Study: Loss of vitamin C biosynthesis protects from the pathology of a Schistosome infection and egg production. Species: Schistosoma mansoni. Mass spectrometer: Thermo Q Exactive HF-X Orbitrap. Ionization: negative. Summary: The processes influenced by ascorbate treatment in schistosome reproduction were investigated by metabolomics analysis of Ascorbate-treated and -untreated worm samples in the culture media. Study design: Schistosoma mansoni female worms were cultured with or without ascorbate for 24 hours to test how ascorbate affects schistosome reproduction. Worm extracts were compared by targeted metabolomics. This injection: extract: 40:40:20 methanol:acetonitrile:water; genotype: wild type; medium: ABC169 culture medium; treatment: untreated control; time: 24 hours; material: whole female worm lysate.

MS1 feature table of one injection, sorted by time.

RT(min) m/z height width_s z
1.28 841.578 1.1e6 6 -
1.30 153.056 3.1e6 8 -
1.30 625.335 3.0e6 3 -
1.30 241.108 3.0e6 8 -
1.30 497.167 2.4e6 6 -
1.30 445.187 2.4e6 15 -
1.30 217.108 2.3e6 6 -
1.30 87.009 2.1e6 10 -
1.30 818.593 1.9e6 6 -
1.30 229.108 1.9e6 7 -
1.30 153.092 1.9e6 8 -
1.30 211.098 1.6e6 5 -
1.30 528.309 1.5e6 3 -
1.30 167.071 1.4e6 16 -
1.30 620.292 1.4e6 3 -
1.30 197.082 1.4e6 7 -
1.30 183.066 1.4e6 6 -
1.30 111.081 1.2e6 16 -
1.30 113.024 1.1e6 10 -
1.30 209.082 1.1e6 5 -
1.32 173.082 3.1e6 5 -
1.32 435.251 2.4e6 5 -
1.32 524.299 2.3e6 5 -
1.32 224.166 1.4e6 5 -
1.32 175.098 1.3e6 3 -
1.32 437.267 1.2e6 5 -
1.32 151.040 1.1e6 15 -
1.32 115.053 9.0e5 3 -
1.33 102.056 2.4e6 7 -
1.33 409.236 1.7e6 5 -
1.33 146.025 1.1e6 15 -
1.33 584.357 6.0e5 5 -
1.33 108.045 5.4e5 5 -
1.33 187.061 4.6e5 6 -
1.33 219.087 4.1e5 7 -
1.33 115.100 4.1e5 6 -
1.35 134.047 1.5e6 35 -
1.35 169.098 1.4e6 12 -
1.35 217.119 1.1e6 11 -
1.35 695.312 9.7e5 11 -
1.35 233.104 5.9e5 11 -
1.35 225.088 5.6e5 6 -
1.37 179.056 9.9e5 27 -
1.37 135.055 2.1e5 16 -
1.39 135.075 1.5e6 20 -
1.39 135.048 1.2e6 9 -
1.39 201.025 3.0e5 12 -
1.39 205.106 2.4e5 25 -
1.39 816.576 1.9e5 16 -
1.41 135.016 1.9e6 18 -
1.41 94.030 5.2e5 15 -
1.41 244.130 4.1e5 11 -
1.41 118.051 4.0e5 32 -
1.41 112.999 3.6e5 10 -
1.41 224.028 1.8e5 7 -
1.43 124.040 2.9e6 20 -
1.43 122.024 4.9e5 8 -
1.43 164.072 3.5e5 24 -
1.43 255.214 3.2e5 6 -
1.43 255.266 3.0e5 8 -
1.43 409.405 3.0e5 12 -
1.43 355.168 3.0e5 12 -
1.43 353.343 2.9e5 7 -
1.43 446.190 2.7e5 9 -
1.43 329.176 2.2e5 6 -
1.43 365.151 1.8e5 28 -
1.45 385.975 3.1e5 39 -
1.45 316.151 2.9e5 5 -
1.45 112.040 2.8e5 25 -
1.45 217.003 2.6e5 19 -
1.45 435.957 2.4e5 9 -
1.45 251.129 1.8e5 11 -
1.45 253.131 1.5e5 9 -
1.47 136.040 4.1e5 42 -
1.47 326.315 3.0e5 18 -
1.47 154.051 2.6e5 23 -
1.47 205.123 2.6e5 11 -
1.47 191.056 2.4e5 25 -
1.47 473.282 1.7e5 14 -
1.49 239.077 6.3e5 31 -
1.49 130.059 5.0e5 24 -
1.49 91.055 2.8e5 11 -
1.49 229.135 2.2e5 20 -
1.49 144.066 2.2e5 18 -
1.49 199.061 2.1e5 23 -
1.49 194.046 2.0e5 24 -
1.49 101.042 2.0e5 25 -
1.49 144.045 1.9e5 28 -
1.50 89.024 3.1e6 79 -
1.50 142.051 5.8e5 28 -
1.50 114.020 3.0e5 48 -
1.50 85.004 2.5e5 15 -
1.50 181.009 1.6e5 26 -
1.50 135.050 1.6e5 8 -
1.52 129.083 1.4e5 6 -
1.54 88.040 2.6e6 34 -
1.54 140.035 2.1e5 17 -
1.54 126.056 1.5e5 15 -
1.54 220.083 1.4e5 16 -
1.56 133.006 4.6e5 30 -
